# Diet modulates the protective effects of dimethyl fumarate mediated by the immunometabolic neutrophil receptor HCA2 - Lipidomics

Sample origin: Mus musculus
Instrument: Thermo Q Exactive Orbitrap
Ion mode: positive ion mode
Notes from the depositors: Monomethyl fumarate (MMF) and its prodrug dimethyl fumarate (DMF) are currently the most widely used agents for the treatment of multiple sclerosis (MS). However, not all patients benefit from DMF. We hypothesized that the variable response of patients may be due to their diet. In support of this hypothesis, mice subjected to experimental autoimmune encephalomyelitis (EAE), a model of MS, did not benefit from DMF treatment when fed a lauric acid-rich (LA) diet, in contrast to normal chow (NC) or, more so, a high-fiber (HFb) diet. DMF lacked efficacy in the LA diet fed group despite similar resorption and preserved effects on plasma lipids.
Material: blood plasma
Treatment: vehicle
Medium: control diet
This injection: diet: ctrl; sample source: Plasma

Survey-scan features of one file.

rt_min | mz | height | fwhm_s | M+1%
13.47 | 942.697 | 7.5e5 | 12 | 60
13.47 | 1337.871 | 2.2e5 | 12 | 84
13.47 | 1359.853 | 2.2e5 | 12 | 80
13.47 | 857.641 | 2.1e5 | 20 | 52
13.51 | 808.670 | 1.2e6 | 14 | 55
13.51 | 1496.924 | 4.5e5 | 16 | 90
13.51 | 1518.907 | 2.9e5 | 13 | 78
13.51 | 1513.951 | 2.4e5 | 11 | 73
13.55 | 629.513 | 8.8e5 | 13 | 43
13.55 | 548.505 | 4.3e5 | 13 | 39
13.55 | 553.461 | 3.8e5 | 10 | 41
13.55 | 569.435 | 2.6e5 | 10 | 41
13.58 | 872.655 | 2.3e6 | 20 | 53
13.61 | 766.574 | 4.8e5 | 12 | 42
13.61 | 765.562 | 4.5e5 | 12 | -
13.61 | 894.638 | 3.6e5 | 22 | 59
13.64 | 904.603 | 3.0e6 | 19 | -
13.64 | 972.591 | 7.0e5 | 17 | 51
13.64 | 1040.580 | 4.5e5 | 22 | 55
13.64 | 1108.568 | 3.7e5 | 17 | 50
13.64 | 761.655 | 3.2e5 | 20 | 53
13.64 | 921.594 | 3.0e5 | 19 | 66
13.64 | 908.576 | 3.0e5 | 14 | 51
13.64 | 806.609 | 2.8e5 | 17 | -
13.67 | 565.568 | 2.4e6 | 11 | 42
13.67 | 587.550 | 1.5e6 | 13 | 40
13.67 | 665.588 | 1.2e6 | 13 | 48
13.67 | 810.639 | 7.1e5 | 20 | -
13.67 | 881.641 | 5.3e5 | 13 | 49
13.67 | 852.647 | 4.7e5 | 17 | 42
13.67 | 886.594 | 4.1e5 | 17 | 62
13.67 | 864.612 | 4.0e5 | 15 | 65
13.67 | 796.587 | 2.2e5 | 13 | 59
13.76 | 831.696 | 2.1e6 | 16 | 51
13.76 | 882.560 | 3.4e5 | 14 | 55
13.76 | 936.608 | 2.2e5 | 20 | 63
13.79 | 846.638 | 1.1e7 | 20 | 56
13.79 | 868.620 | 2.3e6 | 16 | 57
13.79 | 889.640 | 1.3e6 | 19 | 47
13.79 | 853.681 | 5.2e5 | 16 | 62
13.79 | 639.572 | 4.5e5 | 20 | 41
13.79 | 957.628 | 4.2e5 | 20 | 51
13.79 | 855.624 | 4.2e5 | 14 | 58
13.79 | 860.578 | 3.9e5 | 14 | 57
13.79 | 805.638 | 3.8e5 | 16 | 37
13.79 | 1025.616 | 3.3e5 | 20 | 48
13.79 | 1175.743 | 2.1e5 | 9 | 87
13.79 | 764.642 | 2.1e5 | 12 | 56
13.83 | 821.651 | 9.1e6 | 16 | 49
13.83 | 1492.889 | 7.4e6 | 14 | 83
13.83 | 1487.934 | 6.3e6 | 14 | 82
13.83 | 1514.870 | 1.4e6 | 14 | 105
13.83 | 1582.859 | 7.0e5 | 14 | 87
13.83 | 756.592 | 5.5e5 | 14 | 52
13.83 | 1452.896 | 4.6e5 | 14 | 72
13.83 | 730.612 | 2.7e5 | 38 | 46
13.83 | 1168.263 | 2.4e5 | 11 | 129
13.83 | 1572.828 | 2.3e5 | 14 | 90
13.83 | 1650.845 | 1.9e5 | 14 | 78
13.88 | 768.930 | 1.2e6 | 16 | 92
13.88 | 682.636 | 7.2e5 | 12 | 47
13.88 | 844.688 | 6.4e5 | 12 | 51
13.88 | 1515.373 | 5.0e5 | 11 | 62
13.88 | 1503.879 | 2.6e5 | 9 | 175
13.88 | 1599.848 | 2.2e5 | 12 | 86
13.88 | 964.731 | 2.1e5 | 14 | 51
13.88 | 1718.833 | 1.9e5 | 16 | 74
13.91 | 835.667 | 7.0e5 | 20 | 39
13.91 | 1197.799 | 2.2e5 | 8 | 74
13.94 | 691.530 | 6.7e5 | 11 | 46
13.94 | 944.713 | 2.0e5 | 16 | 59
13.98 | 693.544 | 2.8e6 | 11 | 47
13.98 | 667.529 | 2.1e6 | 13 | 50
13.98 | 1010.724 | 1.3e6 | 13 | 63
13.98 | 805.681 | 9.7e5 | 13 | 47
13.98 | 629.513 | 8.8e5 | 11 | 41
13.98 | 662.574 | 4.6e5 | 13 | -
13.98 | 655.529 | 4.5e5 | 15 | 47
13.98 | 824.557 | 3.8e5 | 15 | 53
13.98 | 1032.707 | 2.4e5 | 11 | 53
13.98 | 591.572 | 2.4e5 | 13 | 45
13.98 | 709.519 | 2.4e5 | 13 | 42
13.98 | 756.627 | 2.4e5 | 51 | 48
13.98 | 627.536 | 1.9e5 | 15 | -
14.01 | 776.619 | 3.0e6 | 20 | 51
14.01 | 780.593 | 2.3e6 | 13 | 51
14.01 | 874.670 | 2.0e6 | 19 | 55
14.01 | 830.608 | 1.0e6 | 13 | 50
14.01 | 829.682 | 6.6e5 | 15 | 57
14.01 | 688.589 | 6.5e5 | 13 | 53
14.01 | 802.578 | 5.1e5 | 13 | 51
14.01 | 798.601 | 5.0e5 | 17 | 50
14.01 | 671.562 | 4.5e5 | 13 | 46
14.01 | 896.653 | 3.8e5 | 20 | 53
14.01 | 533.457 | 2.3e5 | 11 | -
14.01 | 853.594 | 1.9e5 | 15 | -
14.06 | 825.657 | 2.3e6 | 21 | 24
14.06 | 795.638 | 1.5e6 | 21 | 43
14.06 | 768.592 | 7.4e5 | 16 | 50
14.10 | 773.655 | 5.5e6 | 21 | 53
14.10 | 656.620 | 3.9e5 | 14 | 52
14.10 | 818.675 | 2.6e5 | 9 | -
14.13 | 786.638 | 3.7e5 | 21 | 51
14.17 | 506.530 | 1.2e6 | 13 | 32
14.17 | 809.679 | 2.1e5 | 25 | 56
14.21 | 802.633 | 1.2e7 | 19 | 49
14.21 | 804.591 | 7.6e6 | 14 | 54
14.21 | 840.649 | 3.2e6 | 22 | 50
14.21 | 824.616 | 1.8e6 | 19 | 47
14.21 | 826.572 | 1.7e6 | 23 | 56
14.21 | 848.556 | 1.2e6 | 14 | 57
14.21 | 916.542 | 5.8e5 | 12 | 49
14.21 | 892.603 | 5.5e5 | 17 | 53
14.21 | 862.631 | 5.2e5 | 14 | -
14.21 | 663.572 | 5.0e5 | 12 | 47
14.21 | 984.531 | 4.5e5 | 10 | 57
14.21 | 773.626 | 3.3e5 | 12 | -
14.21 | 1052.517 | 2.5e5 | 14 | 50
14.23 | 870.635 | 2.3e6 | 14 | 51
14.23 | 825.687 | 1.1e6 | 20 | 61
14.23 | 840.611 | 6.3e5 | 16 | 56
14.23 | 857.638 | 5.8e5 | 18 | 57
14.23 | 884.575 | 5.7e5 | 16 | 55
14.23 | 864.650 | 4.1e5 | 17 | 70
14.23 | 878.661 | 3.2e5 | 16 | 56
14.26 | 866.663 | 4.0e6 | 18 | 55
14.26 | 862.593 | 6.4e5 | 16 | 46
14.26 | 888.646 | 6.0e5 | 14 | -
14.26 | 938.622 | 3.6e5 | 21 | 70
14.26 | 815.215 | 3.0e5 | 12 | 74
14.26 | 833.324 | 2.4e5 | 7 | -
14.26 | 833.160 | 2.3e5 | 10 | 74
14.26 | 952.563 | 2.3e5 | 14 | 48
14.26 | 1020.550 | 2.2e5 | 12 | 58
14.26 | 799.184 | 1.9e5 | 7 | 79
14.30 | 818.645 | 1.5e6 | 22 | 52
14.30 | 778.655 | 3.2e5 | 13 | 54
14.33 | 828.693 | 8.1e5 | 15 | 50
14.33 | 874.265 | 5.8e5 | 9 | 84
14.33 | 873.266 | 4.8e5 | 11 | -
14.33 | 796.669 | 2.4e5 | 10 | 54
14.33 | 1203.807 | 2.4e5 | 12 | 69
14.33 | 712.489 | 2.2e5 | 77 | -
14.36 | 900.684 | 8.6e5 | 21 | 54
14.36 | 666.639 | 7.7e5 | 12 | 43
14.36 | 936.703 | 3.3e5 | 15 | 66
14.36 | 1181.824 | 2.9e5 | 15 | 63
14.36 | 667.599 | 2.3e5 | 26 | -
14.40 | 782.605 | 7.8e6 | 12 | 48
14.40 | 822.636 | 7.5e6 | 19 | 56
14.40 | 1083.929 | 4.9e6 | 12 | 77
14.40 | 641.587 | 2.4e6 | 22 | 50
14.40 | 832.621 | 7.6e5 | 14 | 50
14.40 | 844.618 | 7.5e5 | 24 | 61
14.40 | 894.556 | 5.0e5 | 12 | 50
14.40 | 685.550 | 4.8e5 | 92 | 39
14.40 | 1099.902 | 4.3e5 | 14 | 87
14.40 | 962.544 | 2.9e5 | 12 | 66
14.40 | 690.508 | 2.5e5 | 77 | 68
14.40 | 1098.521 | 2.3e5 | 12 | -
14.43 | 1078.973 | 9.7e6 | 12 | 80
14.43 | 569.432 | 9.0e6 | 12 | 39
14.43 | 531.477 | 8.4e6 | 12 | 39
14.43 | 591.495 | 4.4e6 | 13 | 39
14.43 | 535.472 | 9.3e5 | 12 | 41
14.43 | 663.453 | 9.0e5 | 26 | 41
14.43 | 492.441 | 8.1e5 | 12 | 30
14.43 | 1121.964 | 7.2e5 | 10 | 86
14.43 | 479.409 | 7.1e5 | 12 | -
14.43 | 744.590 | 7.1e5 | 12 | 38
14.43 | 704.558 | 3.1e5 | 21 | -
14.43 | 401.341 | 2.9e5 | 10 | -
14.43 | 576.536 | 2.8e5 | 17 | -
14.43 | 912.606 | 2.7e5 | 19 | 66
14.48 | 748.621 | 4.6e6 | 26 | 46
14.48 | 756.589 | 5.1e5 | 13 | 50
14.48 | 752.639 | 3.2e5 | 16 | -
14.48 | 586.541 | 3.2e5 | 13 | -
14.48 | 793.633 | 3.2e5 | 17 | -
14.48 | 1025.614 | 3.1e5 | 17 | 55
14.48 | 1031.687 | 3.0e5 | 12 | -
14.48 | 770.647 | 2.7e5 | 14 | 40
14.54 | 577.518 | 1.1e7 | 15 | 39
14.54 | 986.720 | 6.3e6 | 12 | 66
14.54 | 821.650 | 3.9e6 | 20 | -
14.54 | 1147.981 | 2.2e6 | 12 | 87
14.54 | 730.574 | 1.5e6 | 15 | 39
14.54 | 889.638 | 9.0e5 | 17 | 56
14.54 | 640.623 | 7.3e5 | 12 | 48
14.54 | 1008.702 | 6.4e5 | 15 | -
14.54 | 685.498 | 6.3e5 | 15 | 40
14.54 | 957.626 | 4.0e5 | 17 | 65
14.54 | 752.557 | 3.4e5 | 17 | 53
14.54 | 774.540 | 3.3e5 | 15 | -
14.54 | 771.606 | 2.8e5 | 24 | -
14.54 | 1093.600 | 2.7e5 | 15 | 47
14.54 | 693.542 | 2.1e5 | 11 | 55
14.58 | 612.556 | 6.4e6 | 15 | 42
14.58 | 1212.034 | 3.2e6 | 11 | 79
14.58 | 665.586 | 1.8e6 | 15 | 48
14.58 | 850.570 | 1.4e6 | 15 | 58
14.58 | 662.571 | 1.1e6 | 15 | 49
14.58 | 633.485 | 1.0e6 | 11 | 46
14.58 | 313.273 | 7.1e5 | 15 | -
14.58 | 918.557 | 6.6e5 | 11 | -
14.58 | 627.533 | 5.2e5 | 15 | -
14.58 | 816.609 | 4.5e5 | 11 | -
14.58 | 838.593 | 3.5e5 | 15 | 50
14.58 | 860.576 | 2.3e5 | 11 | -
14.58 | 834.638 | 2.2e5 | 19 | -
14.63 | 667.527 | 4.3e6 | 15 | 46
14.63 | 339.289 | 2.6e6 | 15 | 23
14.63 | 659.500 | 2.6e6 | 12 | -
14.63 | 828.587 | 2.5e6 | 15 | 52
14.63 | 1173.997 | 1.1e6 | 11 | 84
14.63 | 621.545 | 7.5e5 | 12 | -
14.63 | 854.661 | 6.4e5 | 20 | 56
14.63 | 719.557 | 5.0e5 | 8 | -
14.63 | 986.546 | 4.8e5 | 11 | -
14.67 | 1264.065 | 8.2e6 | 9 | 85
14.67 | 770.603 | 6.1e5 | 24 | -
14.73 | 1456.201 | 1.0e7 | 8 | 106
14.73 | 774.636 | 9.0e6 | 25 | 44
14.73 | 850.666 | 8.0e6 | 26 | 48
14.73 | 796.618 | 1.7e6 | 17 | 47
14.73 | 872.649 | 1.6e6 | 17 | 42
14.73 | 802.572 | 1.4e6 | 13 | 47
14.73 | 916.677 | 9.3e5 | 20 | -
14.73 | 1040.631 | 7.9e5 | 32 | -
14.77 | 780.589 | 1.2e7 | 13 | 54
14.77 | 846.632 | 5.6e6 | 23 | 59
14.77 | 798.636 | 3.4e6 | 17 | -
14.77 | 1593.264 | 3.2e6 | 14 | 99
14.77 | 828.642 | 3.2e6 | 17 | 44
14.77 | 1309.990 | 1.9e6 | 11 | 163
14.77 | 1643.278 | 1.8e6 | 7 | -
14.77 | 972.643 | 1.6e6 | 23 | 33
14.77 | 1247.989 | 1.3e6 | 11 | 51
14.77 | 1378.473 | 1.0e6 | 11 | -
14.77 | 1248.491 | 7.9e5 | 11 | 81
14.77 | 1784.314 | 7.8e5 | 14 | -
14.77 | 1751.322 | 7.5e5 | 11 | -
14.77 | 1343.984 | 7.1e5 | 11 | -
14.77 | 1619.278 | 6.9e5 | 20 | 132
14.77 | 1345.489 | 6.7e5 | 14 | -
14.77 | 1665.316 | 6.1e5 | 23 | -
14.77 | 895.624 | 5.5e5 | 32 | -
14.77 | 1318.985 | 4.8e5 | 17 | -
14.77 | 820.617 | 4.6e5 | 20 | -
14.77 | 718.609 | 3.8e5 | 20 | -
14.81 | 1648.842 | 8.2e6 | 11 | 81
14.81 | 1716.327 | 5.4e6 | 14 | 124
14.81 | 1275.995 | 5.0e6 | 14 | 160
14.81 | 962.718 | 4.0e6 | 14 | 64
14.81 | 851.636 | 3.9e6 | 20 | 64
14.81 | 836.165 | 3.6e6 | 14 | 23
14.81 | 1637.329 | 2.6e6 | 11 | 145
14.81 | 1231.513 | 2.4e6 | 11 | 87
14.81 | 1776.398 | 2.3e6 | 12 | -
14.81 | 1637.850 | 1.9e6 | 11 | 201
14.81 | 1659.308 | 1.9e6 | 11 | 129
14.81 | 1682.334 | 1.8e6 | 11 | 237
14.81 | 795.673 | 1.6e6 | 14 | 64
14.81 | 1716.829 | 1.4e6 | 11 | 88
14.81 | 1270.984 | 1.2e6 | 11 | 105
14.81 | 2297.590 | 1.1e6 | 12 | 162
14.81 | 1633.297 | 1.1e6 | 17 | 112
14.81 | 1677.810 | 1.1e6 | 11 | -
14.81 | 869.655 | 1.0e6 | 14 | 142
14.81 | 1678.310 | 9.8e5 | 11 | -
14.81 | 1691.325 | 8.5e5 | 21 | -
14.81 | 1654.322 | 7.0e5 | 11 | 113
14.81 | 904.152 | 6.6e5 | 14 | -
14.81 | 899.669 | 6.4e5 | 20 | -
14.81 | 897.633 | 6.1e5 | 14 | -
14.81 | 1305.978 | 5.8e5 | 14 | 72
14.81 | 1734.339 | 4.7e5 | 11 | -
14.81 | 938.147 | 3.6e5 | 14 | -
14.85 | 1501.944 | 1.2e7 | 12 | 92
14.85 | 1506.898 | 8.5e6 | 15 | 79
14.85 | 876.682 | 7.0e6 | 17 | 64
14.85 | 813.786 | 2.4e6 | 18 | -
14.85 | 1589.112 | 2.3e6 | 12 | 53
14.85 | 744.625 | 2.0e6 | 20 | 41
14.85 | 1577.620 | 2.0e6 | 12 | 148
14.85 | 1996.451 | 1.8e6 | 12 | -
14.85 | 1589.614 | 1.6e6 | 12 | -
14.85 | 835.747 | 1.4e6 | 17 | -
14.85 | 1182.774 | 1.3e6 | 15 | -
14.85 | 1284.496 | 1.0e6 | 14 | 141
14.85 | 1272.988 | 9.2e5 | 11 | 61
14.85 | 872.730 | 8.8e5 | 14 | 38
14.85 | 777.592 | 8.7e5 | 17 | -
14.85 | 1183.274 | 7.9e5 | 12 | -
14.85 | 898.664 | 6.8e5 | 26 | -
14.85 | 1468.914 | 6.8e5 | 9 | -
14.85 | 1645.291 | 6.5e5 | 14 | -
14.85 | 1171.786 | 5.9e5 | 12 | -
14.85 | 1281.837 | 5.8e5 | 18 | 62
14.85 | 1281.981 | 4.8e5 | 11 | 101
14.85 | 1545.263 | 4.5e5 | 17 | 120
14.85 | 753.614 | 4.0e5 | 32 | -
14.91 | 971.640 | 3.0e6 | 23 | -
14.91 | 732.588 | 2.5e6 | 12 | 44
14.91 | 920.643 | 1.0e6 | 23 | 57
14.91 | 893.623 | 1.0e6 | 23 | -
14.91 | 794.642 | 7.1e5 | 34 | -
14.91 | 1528.877 | 6.5e5 | 12 | -
14.91 | 985.657 | 5.8e5 | 23 | 61
14.97 | 669.542 | 2.1e6 | 12 | 47
14.97 | 994.725 | 2.0e6 | 12 | 73
14.97 | 1482.216 | 1.9e6 | 15 | 94
14.97 | 1039.627 | 1.4e6 | 29 | -
14.97 | 890.662 | 1.4e6 | 12 | 61
14.97 | 629.549 | 1.3e6 | 9 | 44
14.97 | 1625.290 | 1.1e6 | 16 | -
14.97 | 1107.615 | 6.7e5 | 26 | -
14.97 | 912.644 | 5.8e5 | 12 | -
14.97 | 1603.306 | 4.5e5 | 12 | 136
14.97 | 902.699 | 3.9e5 | 12 | -
14.97 | 667.602 | 3.4e5 | 20 | -
14.97 | 1175.604 | 3.3e5 | 9 | -
15.01 | 812.614 | 7.2e6 | 22 | 62
15.01 | 838.628 | 3.9e6 | 24 | 53
15.01 | 1622.327 | 3.8e6 | 15 | 109
15.01 | 1600.358 | 1.1e6 | 12 | 102
15.01 | 880.601 | 1.1e6 | 18 | 55
15.01 | 1229.499 | 8.8e5 | 12 | -
15.01 | 616.563 | 7.9e5 | 12 | -
15.01 | 906.617 | 5.9e5 | 23 | -
15.01 | 864.644 | 5.0e5 | 31 | 56
15.01 | 576.571 | 3.4e5 | 12 | -
15.01 | 962.616 | 2.9e5 | 15 | -
15.01 | 841.675 | 2.9e5 | 12 | -
15.01 | 781.556 | 2.7e5 | 18 | -
15.06 | 877.638 | 6.4e6 | 17 | 49
15.06 | 643.527 | 4.5e6 | 12 | 42
15.06 | 756.590 | 3.3e6 | 12 | 42
15.06 | 1596.310 | 2.9e6 | 12 | 91
15.06 | 638.572 | 2.5e6 | 12 | -
15.06 | 603.534 | 2.3e6 | 15 | 41
15.06 | 842.662 | 2.2e6 | 27 | 62
15.06 | 1430.187 | 1.9e6 | 15 | 95
15.06 | 819.694 | 1.3e6 | 15 | 60
15.06 | 1013.613 | 9.4e5 | 20 | 45
15.06 | 1575.336 | 8.5e5 | 9 | -
15.06 | 750.575 | 7.6e5 | 15 | 33
15.06 | 894.628 | 7.4e5 | 35 | -
15.06 | 867.609 | 5.8e5 | 14 | 46
15.06 | 1599.273 | 5.6e5 | 23 | -
15.06 | 823.158 | 5.3e5 | 12 | -
15.06 | 1640.245 | 5.2e5 | 26 | -
15.06 | 778.573 | 4.8e5 | 12 | 62
15.06 | 769.657 | 4.0e5 | 15 | -
15.06 | 935.593 | 3.9e5 | 17 | -
15.06 | 771.642 | 3.4e5 | 15 | -
15.06 | 846.718 | 2.5e5 | 14 | -
15.06 | 959.642 | 2.4e5 | 17 | -
15.11 | 822.633 | 4.0e6 | 20 | 48
15.11 | 641.587 | 4.0e6 | 14 | 46
15.11 | 804.587 | 2.9e6 | 14 | 49
15.11 | 787.610 | 1.9e6 | 14 | -
15.11 | 826.569 | 1.6e6 | 14 | 41
15.11 | 945.626 | 1.5e6 | 17 | 48
15.11 | 1569.269 | 1.0e6 | 12 | 99
15.11 | 825.622 | 8.8e5 | 15 | 57
15.11 | 1591.248 | 6.7e5 | 12 | -
15.11 | 1081.600 | 6.7e5 | 14 | -
15.11 | 894.558 | 5.5e5 | 14 | 55
15.11 | 962.542 | 4.2e5 | 20 | 52
15.11 | 787.731 | 3.8e5 | 20 | -
15.11 | 854.666 | 3.5e5 | 9 | -
15.11 | 933.716 | 3.5e5 | 17 | 67
15.11 | 787.767 | 3.3e5 | 14 | -
15.11 | 1027.629 | 3.0e5 | 14 | -
15.11 | 1095.621 | 2.1e5 | 17 | -
15.16 | 1619.329 | 2.9e6 | 9 | 117
15.16 | 839.700 | 1.9e6 | 17 | 56
15.16 | 1645.344 | 1.3e6 | 11 | 109
15.16 | 861.685 | 6.5e5 | 17 | -
15.16 | 1455.259 | 6.2e5 | 20 | -
15.16 | 1633.313 | 4.0e5 | 23 | -
15.16 | 830.601 | 2.5e5 | 20 | -
15.16 | 1150.593 | 2.0e5 | 18 | -
15.21 | 792.672 | 1.2e7 | 11 | 53
15.21 | 810.683 | 7.8e6 | 8 | 62
15.21 | 630.619 | 6.1e6 | 11 | 46
15.21 | 668.596 | 5.2e6 | 11 | 50
15.21 | 892.680 | 3.0e6 | 14 | 51
15.21 | 628.603 | 2.5e6 | 11 | 48
15.21 | 646.613 | 1.2e6 | 11 | 58
15.21 | 1642.341 | 1.0e6 | 8 | 106
15.21 | 612.608 | 8.3e5 | 11 | -
15.21 | 900.651 | 6.3e5 | 10 | 62
15.21 | 914.660 | 4.8e5 | 13 | 59
15.21 | 890.623 | 4.7e5 | 13 | 37
15.21 | 862.672 | 2.8e5 | 25 | -
15.21 | 913.691 | 2.7e5 | 10 | -
15.21 | 1036.626 | 2.5e5 | 11 | -
15.25 | 774.603 | 3.0e5 | 11 | -
